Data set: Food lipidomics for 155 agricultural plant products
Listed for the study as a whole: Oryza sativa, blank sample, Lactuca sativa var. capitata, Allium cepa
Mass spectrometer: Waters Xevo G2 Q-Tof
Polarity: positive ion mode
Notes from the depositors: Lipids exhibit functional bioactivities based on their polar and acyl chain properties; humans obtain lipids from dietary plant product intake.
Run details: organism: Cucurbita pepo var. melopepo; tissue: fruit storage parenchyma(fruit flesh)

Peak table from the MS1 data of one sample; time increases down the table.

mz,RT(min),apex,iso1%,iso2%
891.794,9.19,1.3e3,-,-
782.704,9.19,8.5e2,-,-
821.740,9.19,8.4e2,-,-
901.819,9.19,6.5e2,-,-
797.729,9.22,1.8e3,-,-
279.231,9.22,1.3e3,-,-
689.479,9.22,1.1e3,-,-
918.836,9.22,1.1e3,-,-
795.722,9.22,6.3e2,-,-
384.342,9.22,5.0e2,-,-
721.656,9.22,4.7e2,-,-
881.754,9.23,1.6e3,-,-
697.587,9.23,1.5e3,-,-
395.363,9.23,1.4e3,-,-
707.651,9.23,9.1e2,60,-
735.667,9.23,8.2e2,-,-
866.788,9.23,7.7e2,-,-
485.426,9.23,4.9e2,-,-
229.198,9.23,4.5e2,-,-
399.343,9.25,1.3e3,32,-
720.666,9.25,1.2e3,-,-
849.774,9.25,1.0e3,-,-
193.143,9.25,8.7e2,-,-
710.476,9.25,7.4e2,-,-
897.717,9.25,7.3e2,-,-
783.502,9.25,6.7e2,-,-
371.310,9.25,6.0e2,-,-
767.695,9.25,5.1e2,-,-
712.494,9.27,8.4e2,-,-
279.162,9.29,1.4e3,-,-
943.865,9.29,1.3e3,-,-
428.378,9.29,1.1e3,-,-
863.774,9.29,1.0e3,-,-
917.839,9.29,1.0e3,-,-
689.497,9.29,1.0e3,-,-
956.834,9.29,7.5e2,-,-
981.870,9.29,5.9e2,-,-
797.708,9.29,4.8e2,-,-
811.746,9.32,7.2e2,-,-
207.164,9.32,5.5e2,-,-
908.770,9.32,5.5e2,-,-
996.847,9.32,5.4e2,-,-
171.144,9.34,1.1e3,-,-
267.147,9.34,1.0e3,-,-
545.511,9.34,6.5e2,-,-
1068.918,9.34,5.8e2,-,-
237.164,9.34,4.7e2,-,-
906.849,9.34,4.7e2,-,-
796.753,9.36,1.8e3,-,-
251.186,9.36,1.4e3,-,-
907.787,9.37,1.0e3,-,-
942.831,9.37,9.7e2,-,-
139.052,9.37,5.4e2,-,-
707.660,9.39,1.5e3,-,-
393.289,9.39,1.0e3,-,-
872.753,9.39,8.4e2,-,-
449.330,9.39,8.2e2,-,-
690.530,9.39,6.0e2,-,-
636.665,9.39,5.6e2,-,-
870.754,9.39,4.5e2,-,-
733.668,9.39,5.2e2,-,-
716.525,9.39,4.8e2,-,-
853.782,9.39,4.5e2,-,-
713.573,9.40,5.0e2,-,-
384.348,9.40,4.5e2,-,-
849.764,9.41,9.7e2,-,-
907.754,9.41,9.2e2,-,-
766.694,9.41,7.6e2,-,-
768.704,9.41,7.5e2,-,-
809.756,9.41,5.8e2,-,-
156.140,9.41,4.6e2,-,-
941.834,9.41,1.5e3,-,-
957.784,9.41,1.1e3,-,-
195.123,9.41,4.8e2,-,-
241.203,9.42,1.7e3,-,-
517.296,9.42,9.9e2,-,-
795.739,9.42,7.8e2,-,-
944.834,9.42,6.0e2,-,-
820.726,9.42,1.4e3,-,-
681.634,9.42,8.9e2,-,-
167.035,9.42,6.7e2,-,-
780.703,9.42,6.6e2,-,-
683.528,9.42,4.8e2,-,-
149.023,9.43,1.9e3,-,-
848.766,9.43,1.3e3,-,-
978.845,9.43,1.2e3,47,-
517.304,9.43,1.2e3,-,-
768.708,9.43,9.1e2,-,-
226.182,9.43,8.9e2,-,-
338.335,9.43,8.0e2,-,-
477.375,9.43,6.1e2,-,-
923.740,9.43,5.3e2,-,-
134.118,9.43,5.1e2,-,-
421.318,9.43,4.8e2,-,-
794.727,9.43,1.4e3,-,-
782.718,9.43,1.1e3,-,-
409.382,9.43,1.0e3,-,-
811.765,9.43,9.8e2,-,-
371.314,9.43,8.1e2,-,-
835.753,9.43,6.7e2,-,-
